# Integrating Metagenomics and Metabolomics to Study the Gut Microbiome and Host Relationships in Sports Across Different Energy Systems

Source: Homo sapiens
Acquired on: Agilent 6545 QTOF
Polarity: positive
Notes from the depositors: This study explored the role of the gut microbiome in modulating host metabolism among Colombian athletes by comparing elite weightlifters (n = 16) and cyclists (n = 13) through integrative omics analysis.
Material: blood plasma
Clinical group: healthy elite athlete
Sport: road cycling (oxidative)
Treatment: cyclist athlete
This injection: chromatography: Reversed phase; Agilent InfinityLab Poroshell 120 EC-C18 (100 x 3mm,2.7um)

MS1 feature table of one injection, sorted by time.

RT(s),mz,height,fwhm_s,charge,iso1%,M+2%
670,603.262,1.2e3,6,-,-,-
671,586.309,5.8e3,5,1,25,-
671,633.228,4.7e3,4,-,-,-
671,682.290,3.9e3,3,-,-,-
671,194.118,3.6e3,30,-,-,-
671,687.245,2.7e3,9,1,29,-
671,630.297,2.3e3,4,-,-,-
671,628.293,1.8e3,4,-,-,-
671,625.243,1.8e3,4,1,38,-
671,820.524,1.7e3,11,-,-,-
671,612.233,1.2e3,8,-,-,-
672,658.292,3.2e3,5,1,29,-
672,472.342,1.8e3,4,-,-,-
672,279.095,1.1e3,11,-,-,-
673,122.054,1.3e3,8,-,-,-
673,84.937,1.3e3,6,-,-,-
674,496.340,5.4e3,5,-,-,-
674,512.353,1.9e3,3,-,-,-
674,149.060,1.6e3,8,-,-,-
675,93.956,1.3e3,12,-,-,-
675,133.065,1.2e3,8,-,-,-
676,315.196,7.1e3,5,1,31,-
676,242.285,3.6e3,5,-,-,-
676,133.101,3.6e3,5,-,-,-
676,337.178,2.6e3,5,-,-,-
676,189.091,2.3e3,6,-,-,-
676,105.070,2.2e3,7,-,-,-
676,302.020,2.2e3,12,-,-,-
676,468.346,1.5e3,5,-,-,-
677,570.357,3.4e3,5,-,-,-
677,304.317,1.4e3,6,-,-,-
678,346.010,1.6e3,9,-,-,-
679,212.237,1.7e3,14,-,-,-
679,95.086,1.1e3,23,-,-,-
679,128.950,1.1e3,11,-,-,-
680,121.101,1.2e3,12,-,-,-
681,530.322,1.5e3,9,-,-,-
681,158.191,1.2e3,9,-,-,-
682,585.229,5.4e3,7,1,51,-
682,663.245,2.3e3,6,-,-,-
682,619.254,2.2e3,8,1,44,-
682,653.216,1.9e3,7,1,35,-
682,558.297,1.9e3,8,-,-,-
682,296.295,1.2e3,4,-,-,-
682,634.220,1.1e3,5,-,-,-
683,523.299,5.9e3,3,2,40,-
683,459.249,5.5e3,5,-,-,-
683,166.063,5.0e3,4,-,-,-
683,240.100,4.7e3,4,-,-,-
683,524.301,4.5e3,3,2,39,-
683,1074.596,4.4e3,3,1,77,-
683,258.110,3.9e3,5,-,-,-
683,522.798,3.7e3,4,-,-,-
683,564.316,3.6e3,3,1,36,95
683,580.293,3.4e3,5,-,-,-
683,579.262,3.2e3,6,1,58,-
683,507.325,3.1e3,3,-,-,-
683,804.479,3.0e3,4,-,-,-
683,771.468,2.8e3,4,-,-,-
683,613.419,2.7e3,4,-,-,-
683,109.101,2.2e3,5,-,-,-
683,578.256,2.1e3,5,-,-,-
683,1091.596,1.9e3,4,-,-,-
683,830.496,1.8e3,7,-,-,-
683,830.557,1.8e3,6,-,-,-
683,475.223,1.7e3,5,-,-,-
683,600.265,1.7e3,5,-,-,-
683,504.309,1.6e3,7,-,-,-
683,1068.587,1.6e3,4,-,-,-
683,863.323,1.5e3,5,-,-,-
683,823.332,1.5e3,4,-,-,-
683,277.216,1.5e3,8,-,-,-
683,399.359,1.5e3,5,-,-,-
683,783.339,1.5e3,5,-,-,-
683,766.988,1.3e3,4,-,-,-
684,598.266,4.3e3,5,-,-,-
684,841.342,4.1e3,5,1,38,-
684,805.318,2.2e3,6,-,-,-
684,515.816,2.2e3,5,-,-,-
684,588.234,2.1e3,6,-,-,-
684,533.788,1.8e3,5,-,-,-
684,81.938,1.6e3,23,-,-,-
684,482.282,1.3e3,5,-,-,-
685,528.309,4.8e3,7,-,-,-
685,804.553,4.1e3,12,1,60,-
685,618.247,3.5e3,6,-,-,-
685,634.292,3.2e3,8,1,39,-
685,587.228,2.4e3,7,-,-,-
685,327.078,2.2e3,4,-,-,-
685,606.298,2.1e3,7,1,30,44
685,616.286,1.9e3,6,-,-,-
685,601.247,1.2e3,5,-,-,-
686,437.374,2.6e3,5,-,-,-
686,806.568,2.3e3,26,1,69,-
686,279.232,1.6e3,28,-,-,-
686,643.187,1.1e3,10,-,-,-
687,568.338,3.2e3,9,1,43,-
687,506.361,2.4e3,5,1,50,-
687,372.312,1.6e3,6,-,-,-
687,346.009,1.2e3,13,-,-,-
688,605.308,1.6e3,5,-,-,-
688,369.352,1.4e3,60,-,-,-
688,230.248,1.3e3,16,-,-,-
688,363.290,1.1e3,7,-,-,-
689,592.338,2.0e3,4,-,-,-
690,118.098,1.5e3,13,-,-,-
691,179.143,3.8e3,4,-,-,-
691,239.164,3.7e3,5,-,-,-
691,209.154,2.2e3,5,-,-,-
691,315.195,1.6e3,8,-,-,-
691,181.086,1.5e3,4,-,-,-
691,474.358,1.4e3,5,-,-,-
691,128.951,1.2e3,9,-,-,-
691,429.248,1.2e3,4,-,-,-
692,149.023,4.0e3,26,-,-,-
692,339.346,1.5e3,12,-,-,-
692,123.080,1.4e3,8,-,-,-
692,122.054,1.3e3,14,-,-,-
693,119.086,2.9e3,7,-,-,-
694,211.133,6.3e3,5,-,-,-
694,338.342,3.9e3,28,-,-,-
694,141.114,1.1e3,10,-,-,-
695,314.279,3.3e3,4,-,-,-
695,116.972,2.0e3,13,-,-,-
695,282.279,1.6e3,4,-,-,-
695,585.375,1.2e3,12,-,-,-
695,93.956,1.1e3,12,-,-,-
696,476.275,3.0e3,5,-,-,-
696,436.283,2.8e3,5,-,-,-
696,179.107,1.2e3,4,-,-,-
696,522.356,1.1e3,6,-,-,-
697,780.553,3.6e3,21,-,-,-
697,193.122,1.4e3,8,-,-,-
697,95.086,1.2e3,19,-,-,-
698,578.253,1.4e3,4,-,-,-
699,591.263,3.4e3,8,1,45,-
699,352.187,2.2e3,7,-,-,-
699,235.205,1.2e3,7,-,-,-
700,762.980,6.8e3,5,2,77,-
700,1010.646,6.7e3,5,2,102,-
700,754.990,5.2e3,6,2,132,-
700,166.063,4.2e3,5,-,-,-
700,1091.598,4.1e3,6,1,58,48
700,570.356,3.2e3,5,-,-,-
700,312.030,3.0e3,4,-,-,-
700,567.261,2.9e3,6,1,36,-
700,240.099,2.3e3,5,-,-,-
700,1017.132,2.2e3,5,-,-,-
700,267.648,2.1e3,8,-,-,-
700,550.260,2.0e3,7,-,-,-
700,498.110,1.7e3,4,-,-,-
700,237.992,1.7e3,5,-,-,-
700,256.003,1.6e3,4,-,-,-
701,1018.692,6.6e3,9,-,-,-
701,507.325,5.0e3,7,2,95,-
701,1014.155,4.0e3,5,-,-,-
701,314.030,3.8e3,6,-,-,-
701,1043.136,3.6e3,5,2,155,-
701,552.261,3.6e3,7,1,34,43
701,508.823,2.6e3,5,-,-,-
701,897.693,2.0e3,4,-,-,-
701,497.015,1.7e3,4,-,-,-
701,780.993,1.4e3,4,2,114,-
701,256.024,1.3e3,4,-,-,-
701,1046.141,1.2e3,4,-,-,-
702,1035.639,6.8e3,7,1,62,-
702,450.359,5.9e3,4,-,-,-
702,841.343,4.4e3,8,1,47,-
702,1063.671,4.1e3,5,1,74,-
702,1027.665,4.0e3,5,2,101,-
702,613.420,3.8e3,6,1,47,-
702,564.317,2.9e3,10,-,-,-
702,757.490,2.0e3,6,-,-,-
702,782.958,2.0e3,5,2,92,-
702,1030.121,1.8e3,5,-,-,-
702,283.264,1.8e3,8,-,-,-
702,1055.637,1.5e3,6,-,-,-
702,795.472,1.1e3,4,-,-,-
703,568.338,5.3e3,8,1,31,-
703,1074.597,5.1e3,6,1,73,-
703,1017.687,5.1e3,4,-,-,-
703,598.266,4.4e3,8,1,44,43
703,580.293,3.5e3,9,1,28,-
703,1065.647,2.9e3,6,-,-,-
703,765.986,2.9e3,6,2,61,-
703,781.455,2.1e3,6,2,142,-
703,975.643,2.0e3,5,-,-,-
703,566.306,1.8e3,9,1,48,-
703,584.312,1.6e3,6,-,-,-
703,520.370,1.4e3,12,-,-,-
703,1085.571,1.4e3,6,-,-,-
703,1071.602,1.3e3,9,-,-,-
703,1039.668,1.1e3,9,-,-,-
703,586.308,1.1e3,5,-,-,-
703,797.473,1.0e3,5,-,-,-
704,339.290,7.5e3,4,1,19,-
704,585.230,4.9e3,5,1,35,33
704,663.245,3.6e3,7,1,35,-
704,618.247,3.3e3,6,1,53,-
704,616.287,3.0e3,3,1,29,-
